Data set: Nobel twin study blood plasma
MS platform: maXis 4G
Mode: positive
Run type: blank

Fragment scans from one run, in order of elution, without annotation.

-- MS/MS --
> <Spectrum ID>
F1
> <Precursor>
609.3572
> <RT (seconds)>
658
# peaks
• 102.0910 → 9
• 111.1172 → 7
• 119.0484 → 8
• 122.0654 → 9
• 135.9699 → 6
• 180.9582 → 6
• 193.0528 → 6
• 193.0830 → 8
• 237.1160 → 6
• 241.9468 → 6
• 264.9033 → 8
• 270.8481 → 6
• 282.2774 → 6
• 283.2661 → 8
• 284.8179 → 6
• 292.2742 → 6
• 313.1628 → 7
• 340.8901 → 6
• 355.0802 → 7
• 371.1082 → 7
• 375.1707 → 6
• 399.2707 → 6
• 405.7594 → 6
• 439.6924 → 7
• 549.2484 → 7
• 607.2743 → 7
• 607.4523 → 6
• 609.3500 → 100

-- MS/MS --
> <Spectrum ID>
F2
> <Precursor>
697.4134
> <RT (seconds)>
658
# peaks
• 155.0197 → 10
• 177.1127 → 10
• 185.8870 → 11
• 209.0050 → 13
• 223.0951 → 10
• 237.1068 → 11
• 270.9773 → 20
• 271.1127 → 14
• 292.0277 → 11
• 297.1387 → 14
• 311.2891 → 14
• 320.1460 → 10
• 338.1431 → 12
• 368.7835 → 12
• 431.6721 → 12
• 440.8571 → 10
• 463.2612 → 11
• 533.7559 → 12
• 577.3569 → 10
• 595.9132 → 11
• 597.0192 → 10
• 599.4644 → 12
• 612.1295 → 10
• 612.8534 → 11
• 614.9888 → 10
• 631.5884 → 15
• 694.6224 → 17
• 697.4122 → 100

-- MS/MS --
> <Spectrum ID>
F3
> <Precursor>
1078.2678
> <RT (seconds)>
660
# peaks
• 80.9500 → 16
• 90.9990 → 17
• 156.0481 → 22
• 196.9734 → 18
• 207.0064 → 16
• 211.0897 → 17
• 278.8482 → 16
• 281.0521 → 17
• 282.0529 → 27
• 301.0507 → 22
• 303.0985 → 17
• 321.1692 → 17
• 338.7970 → 26
• 372.0993 → 19
• 373.1113 → 22
• 416.0341 → 21
• 417.2350 → 17
• 425.3038 → 17
• 430.0879 → 18
• 431.0933 → 23
• 433.1188 → 19
• 447.1053 → 29
• 495.1631 → 21
• 580.5860 → 23
• 596.6761 → 20
• 741.4503 → 16
• 1014.1642 → 16
• 1078.2582 → 100

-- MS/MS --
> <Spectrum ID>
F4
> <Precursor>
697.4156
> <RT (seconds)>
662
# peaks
• 104.1074 → 17
• 137.0950 → 37
• 174.9918 → 15
• 183.0633 → 51
• 196.0779 → 23
• 212.1530 → 17
• 215.8913 → 15
• 225.0412 → 17
• 264.9741 → 19
• 267.1043 → 20
• 279.1613 → 19
• 297.1488 → 16
• 309.1458 → 18
• 342.7829 → 17
• 369.3034 → 21
• 374.7813 → 17
• 376.1437 → 15
• 384.7352 → 19
• 436.9757 → 17
• 437.1975 → 15
• 438.1369 → 19
• 461.1330 → 17
• 467.9976 → 16
• 507.2682 → 19
• 625.6136 → 24
• 650.2770 → 17
• 695.5967 → 16
• 697.4156 → 100

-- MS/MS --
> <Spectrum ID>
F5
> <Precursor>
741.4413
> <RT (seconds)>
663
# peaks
• 113.0957 → 13
• 123.0437 → 16
• 125.0074 → 13
• 155.0359 → 9
• 167.0586 → 9
• 200.0991 → 13
• 225.0457 → 8
• 227.0957 → 8
• 241.0932 → 11
• 258.0314 → 10
• 271.1472 → 8
• 295.1461 → 11
• 299.0656 → 11
• 311.1926 → 15
• 333.8702 → 10
• 374.9173 → 10
• 412.9458 → 12
• 431.1017 → 9
• 482.2384 → 8
• 494.3131 → 12
• 509.2666 → 13
• 546.0901 → 24
• 570.3749 → 9
• 600.4477 → 9
• 603.5643 → 10
• 605.4672 → 8
• 609.3026 → 9
• 741.4329 → 100

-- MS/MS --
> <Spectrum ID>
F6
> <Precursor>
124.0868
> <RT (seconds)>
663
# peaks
• 75.9538 → 5
• 102.9559 → 8
• 115.9622 → 17
• 116.9704 → 17
• 119.9614 → 5
• 124.0885 → 100

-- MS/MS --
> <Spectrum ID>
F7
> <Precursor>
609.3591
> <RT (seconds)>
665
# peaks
• 101.0607 → 11
• 133.0836 → 8
• 151.1066 → 10
• 173.1167 → 8
• 185.0725 → 9
• 193.0970 → 16
• 205.0749 → 14
• 215.8927 → 9
• 216.0055 → 10
• 226.0410 → 10
• 227.1244 → 8
• 234.8207 → 8
• 237.0783 → 10
• 269.1350 → 8
• 269.8421 → 12
• 272.7486 → 10
• 283.2656 → 11
• 356.0590 → 9
• 364.3273 → 13
• 368.1882 → 11
• 409.1185 → 14
• 442.3269 → 8
• 483.9414 → 8
• 508.2857 → 13
• 508.6666 → 11
• 524.9009 → 11
• 526.2184 → 9
• 609.3582 → 100

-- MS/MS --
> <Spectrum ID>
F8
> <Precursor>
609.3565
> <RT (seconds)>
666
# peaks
• 109.1031 → 6
• 115.0415 → 7
• 115.9599 → 11
• 131.1075 → 7
• 153.0543 → 8
• 183.9226 → 7
• 268.0008 → 7
• 309.8753 → 7
• 311.0965 → 6
• 346.8459 → 7
• 347.0037 → 8
• 351.1814 → 6
• 357.0746 → 6
• 431.3069 → 8
• 432.2976 → 6
• 453.3044 → 17
• 465.4046 → 6
• 484.6924 → 7
• 495.6858 → 6
• 499.9613 → 9
• 510.2431 → 7
• 514.6681 → 10
• 525.4650 → 6
• 543.5511 → 7
• 546.4028 → 7
• 557.1092 → 8
• 607.5909 → 7
• 609.3571 → 100

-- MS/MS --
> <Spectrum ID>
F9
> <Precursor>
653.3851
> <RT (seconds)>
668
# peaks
• 97.0672 → 10
• 115.9767 → 11
• 153.0368 → 9
• 157.0856 → 12
• 159.0600 → 11
• 179.0679 → 13
• 198.0786 → 12
• 208.0302 → 12
• 227.0637 → 9
• 244.8674 → 9
• 252.0080 → 13
• 254.8830 → 9
• 268.0116 → 11
• 352.1571 → 17
• 355.0701 → 12
• 369.0674 → 10
• 403.3276 → 11
• 420.1028 → 10
• 458.3238 → 9
• 460.7867 → 13
• 479.3768 → 12
• 535.1711 → 9
• 541.2653 → 11
• 553.9117 → 9
• 600.2175 → 11
• 647.3739 → 9
• 650.3608 → 13
• 653.3797 → 100

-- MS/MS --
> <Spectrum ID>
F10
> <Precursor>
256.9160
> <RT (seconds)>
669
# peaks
• 79.0038 → 15
• 81.0702 → 21
• 95.0163 → 44
• 114.9505 → 15
• 116.9737 → 29
• 121.1021 → 17
• 123.0436 → 27
• 127.9996 → 16
• 141.9822 → 22
• 151.0725 → 17
• 171.9884 → 18
• 175.1412 → 20
• 195.1367 → 22
• 197.1306 → 16
• 200.8735 → 16
• 210.8868 → 21
• 210.9168 → 16
• 217.8877 → 27
• 223.0666 → 19
• 227.8734 → 20
• 228.9047 → 18
• 233.9016 → 100
• 235.0444 → 15
• 235.8928 → 37
• 241.9017 → 17
• 251.9148 → 37
• 253.9109 → 35
• 255.2271 → 17

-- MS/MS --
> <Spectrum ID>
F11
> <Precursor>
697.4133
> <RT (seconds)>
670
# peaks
• 117.0980 → 9
• 145.0993 → 9
• 181.0952 → 10
• 184.0754 → 6
• 219.1747 → 9
• 247.2094 → 7
• 250.9706 → 9
• 260.2499 → 9
• 271.1851 → 10
• 282.1679 → 11
• 309.2325 → 7
• 339.1749 → 11
• 340.1477 → 8
• 343.7349 → 8
• 373.3127 → 7
• 381.2352 → 8
• 406.1374 → 7
• 457.1819 → 8
• 519.3282 → 10
• 543.9030 → 12
• 612.5986 → 9
• 618.0057 → 7
• 640.3120 → 7
• 651.3397 → 9
• 671.6448 → 9
• 674.9021 → 9
• 694.6243 → 10
• 697.4153 → 100

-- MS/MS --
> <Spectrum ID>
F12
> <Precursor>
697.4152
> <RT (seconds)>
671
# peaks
• 85.0600 → 14
• 122.0130 → 10
• 171.0205 → 11
• 182.9679 → 12
• 187.1514 → 13
• 207.2081 → 11
• 212.0300 → 9
• 219.0460 → 15
• 227.1334 → 9
• 234.9722 → 11
• 237.0755 → 11
• 283.0288 → 14
• 283.1475 → 12
• 287.1849 → 13
• 313.3120 → 16
• 339.0216 → 17
• 350.7559 → 11
• 384.7514 → 10
• 411.2390 → 11
• 492.7713 → 11
• 494.8960 → 12
• 614.5771 → 11
• 655.6686 → 13
• 675.6235 → 11
• 676.6069 → 9
• 695.3569 → 10
• 695.4940 → 12
• 697.4116 → 100
